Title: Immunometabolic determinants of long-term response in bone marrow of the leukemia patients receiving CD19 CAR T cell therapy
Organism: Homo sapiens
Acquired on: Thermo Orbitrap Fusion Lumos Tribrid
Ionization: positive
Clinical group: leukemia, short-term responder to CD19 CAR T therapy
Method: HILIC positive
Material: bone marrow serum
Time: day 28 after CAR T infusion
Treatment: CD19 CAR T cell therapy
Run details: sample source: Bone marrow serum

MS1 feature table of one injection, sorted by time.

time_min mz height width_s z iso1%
1.16 532.369 7.1e5 4 - -
1.16 84.397 5.1e5 5 - -
1.17 762.591 2.0e6 7 - -
1.17 400.342 1.6e6 7 1 31
1.17 768.589 1.4e6 7 - -
1.17 444.317 1.4e6 6 - -
1.17 480.345 1.3e6 5 1 36
1.17 356.265 1.2e6 3 - -
1.17 766.574 1.2e6 6 - -
1.17 339.237 8.3e5 4 - -
1.17 570.356 6.4e5 4 - -
1.17 730.594 5.7e5 7 - -
1.17 789.616 5.3e5 7 - -
1.18 400.290 1.8e6 4 - -
1.18 325.222 1.5e6 3 - -
1.18 235.218 8.7e5 3 - -
1.18 518.353 8.5e5 4 - -
1.18 84.285 8.4e5 7 - -
1.18 281.195 7.5e5 3 - -
1.18 369.247 5.9e5 4 - -
1.18 98.984 5.3e5 7 - -
1.18 86.952 4.8e5 5 - -
1.19 474.327 1.4e6 4 - -
1.19 568.340 1.2e6 4 - -
1.19 734.563 6.1e5 7 - -
1.20 124.087 1.2e6 6 - -
1.21 510.355 1.7e6 4 - -
1.21 125.000 4.7e5 8 - -
1.21 89.060 3.0e5 4 - -
1.21 74.096 1.9e6 9 - -
1.21 416.286 1.7e6 3 - -
1.21 311.207 1.5e6 3 - -
1.21 267.180 1.4e6 5 - -
1.21 102.128 1.1e6 23 - -
1.21 460.311 7.6e5 4 - -
1.21 518.323 7.0e5 3 - -
1.21 494.324 6.7e5 2 - -
1.21 355.233 6.4e5 2 - -
1.21 504.339 5.3e5 6 - -
1.22 114.091 1.3e6 4 - -
1.23 701.337 4.4e5 4 - -
1.23 148.097 2.9e5 6 - -
1.24 238.144 1.3e6 69 - -
1.24 137.071 1.3e6 4 - -
1.24 80.131 5.8e5 165 - -
1.24 573.408 4.6e5 5 - -
1.24 201.041 3.3e5 4 - -
1.24 153.078 3.3e5 6 - -
1.24 188.082 3.2e5 8 - -
1.24 595.421 3.2e5 5 2 95
1.25 384.772 6.7e5 4 2 60
1.25 152.071 3.6e5 16 - -
1.25 485.357 2.7e5 3 - -
1.25 604.426 2.3e5 3 - -
1.26 386.078 7.3e5 11 - -
1.26 502.358 6.6e5 5 - -
1.26 128.107 4.8e5 24 - -
1.26 264.176 3.5e5 5 - -
1.26 111.092 2.9e5 8 - -
1.26 726.510 2.5e5 2 - -
1.27 74.096 1.6e6 3 - -
1.27 298.086 9.1e5 3 - -
1.27 104.992 3.9e5 2 - -
1.27 335.279 3.4e5 7 - -
1.28 199.169 1.1e6 5 - -
1.28 181.159 7.8e5 6 - -
1.28 646.455 4.1e5 4 - -
1.28 415.212 3.6e5 5 - -
1.28 537.880 3.2e5 5 - -
1.28 92.037 2.5e5 6 - -
1.28 379.175 2.4e5 3 - -
1.28 267.143 2.0e5 5 - -
1.30 444.317 1.3e6 5 - -
1.30 295.108 9.4e5 2 - -
1.30 546.384 5.9e5 4 - -
1.30 271.144 5.0e5 2 - -
1.30 336.326 3.2e5 19 - -
1.30 617.435 3.1e5 10 - -
1.30 719.501 2.7e5 4 - -
1.30 680.481 2.4e5 5 - -
1.30 158.117 1.9e5 4 - -
1.31 342.249 1.6e6 5 - -
1.31 325.222 8.9e5 5 - -
1.31 427.167 4.1e5 19 - -
1.31 566.400 3.8e5 5 - -
1.31 619.491 3.6e5 6 - -
1.31 338.158 3.2e5 2 - -
1.31 255.113 3.2e5 3 - -
1.32 592.494 9.5e5 4 - -
1.32 313.274 8.0e5 4 - -
1.32 171.138 7.4e5 3 - -
1.32 153.127 6.0e5 5 - -
1.32 163.148 5.6e5 10 - -
1.32 533.456 5.4e5 3 1 36
1.32 594.509 5.2e5 3 - -
1.32 555.442 4.8e5 7 - -
1.32 264.176 4.7e5 12 - -
1.32 486.345 3.9e5 6 - -
1.32 497.421 2.8e5 5 - -
1.32 256.851 2.7e5 4 - -
1.32 150.099 2.6e5 8 - -
1.33 356.168 5.7e5 10 - -
1.33 435.311 4.2e5 7 - -
1.33 305.161 3.8e5 4 - -
1.33 106.065 3.8e5 11 - -
1.33 193.159 3.4e5 7 - -
1.34 178.287 1.5e6 5 - -
1.34 573.451 1.2e6 5 1 40
1.34 109.101 1.2e6 8 - -
1.34 105.070 7.7e5 8 - -
1.34 179.143 6.3e5 7 - -
1.34 146.980 5.0e5 12 - -
1.34 453.357 4.2e5 5 - -
1.34 590.411 4.0e5 5 - -
1.34 175.148 3.2e5 9 - -
1.34 210.112 3.1e5 10 - -
1.34 459.384 3.1e5 6 - -
1.34 545.493 3.0e5 3 - -
1.34 235.242 2.9e5 4 - -
1.34 125.096 2.9e5 3 - -
1.34 131.085 2.8e5 3 - -
1.34 538.447 2.7e5 3 - -
1.35 557.456 2.0e6 7 - -
1.35 258.091 1.8e6 9 - -
1.35 614.535 1.8e6 4 1 38
1.35 95.085 1.7e6 7 - -
1.35 245.226 1.7e6 5 1 22
1.35 300.102 1.7e6 4 - -
1.35 449.363 1.6e6 7 1 32
1.35 91.054 1.6e6 7 - -
1.35 597.508 1.4e6 6 1 40
1.35 561.487 1.3e6 5 1 30
1.35 431.352 1.2e6 5 1 28
1.35 81.070 1.1e6 7 - -
1.35 475.378 1.0e6 6 1 29
1.35 547.436 1.0e6 3 - -
1.35 484.400 8.6e5 5 - -
1.35 80.049 6.0e5 10 - -
1.35 209.154 5.6e5 18 - -
1.35 133.101 5.6e5 8 - -
1.35 265.217 5.4e5 5 - -
1.35 413.342 5.4e5 5 - -
1.35 135.117 5.3e5 6 - -
1.35 107.085 5.3e5 11 - -
1.35 123.117 5.1e5 8 - -
1.35 172.133 4.9e5 12 - -
1.35 161.132 4.9e5 10 - -
1.35 529.425 4.7e5 4 - -
1.35 165.127 4.5e5 9 - -
1.35 433.331 4.5e5 9 - -
1.35 264.143 4.4e5 6 - -
1.35 293.248 4.3e5 8 - -
1.35 147.117 4.1e5 11 - -
1.35 253.216 4.1e5 3 - -
1.35 93.070 3.7e5 7 - -
1.35 79.042 3.6e5 6 - -
1.35 139.112 3.3e5 5 - -
1.35 305.248 3.1e5 11 - -
1.35 313.237 2.8e5 3 - -
1.35 322.296 2.6e5 4 - -
1.35 197.154 2.5e5 9 - -
1.35 109.065 2.4e5 19 - -
1.35 135.044 2.4e5 7 - -
1.36 447.347 1.9e6 7 1 30
1.36 118.065 1.8e6 9 - -
1.36 610.504 1.5e6 5 1 50
1.36 295.227 1.5e6 6 1 18
1.36 207.174 1.5e6 5 - -
1.36 415.357 1.4e6 5 1 42
1.36 315.253 1.3e6 5 1 25
1.36 493.389 1.1e6 7 - -
1.36 488.343 1.1e6 6 - -
1.36 389.342 1.1e6 8 1 27
1.36 261.221 9.9e5 5 - -
1.36 421.331 9.8e5 5 - -
1.36 419.352 9.5e5 5 - -
1.36 451.378 8.4e5 4 - -
1.36 189.164 7.4e5 6 - -
1.36 291.232 6.6e5 6 - -
1.36 473.362 6.3e5 7 - -
1.36 403.321 5.9e5 4 - -
1.36 121.101 5.4e5 9 - -
1.36 463.378 5.1e5 5 - -
1.36 536.430 5.1e5 4 - -
1.36 119.085 5.0e5 12 - -
1.36 531.441 4.8e5 8 - -
1.36 417.337 4.6e5 6 - -
1.36 350.158 4.4e5 18 - -
1.36 559.393 4.3e5 5 - -
1.36 137.096 4.0e5 6 - -
1.36 608.489 3.9e5 3 - -
1.36 457.368 3.9e5 6 - -
1.36 461.363 3.7e5 6 - -
1.36 492.376 3.6e5 5 - -
1.36 173.133 3.3e5 16 - -
1.36 563.429 3.3e5 9 - -
1.36 508.358 3.3e5 4 - -
1.36 446.181 2.9e5 13 - -
1.36 191.143 2.8e5 8 - -
1.36 111.080 2.8e5 10 - -
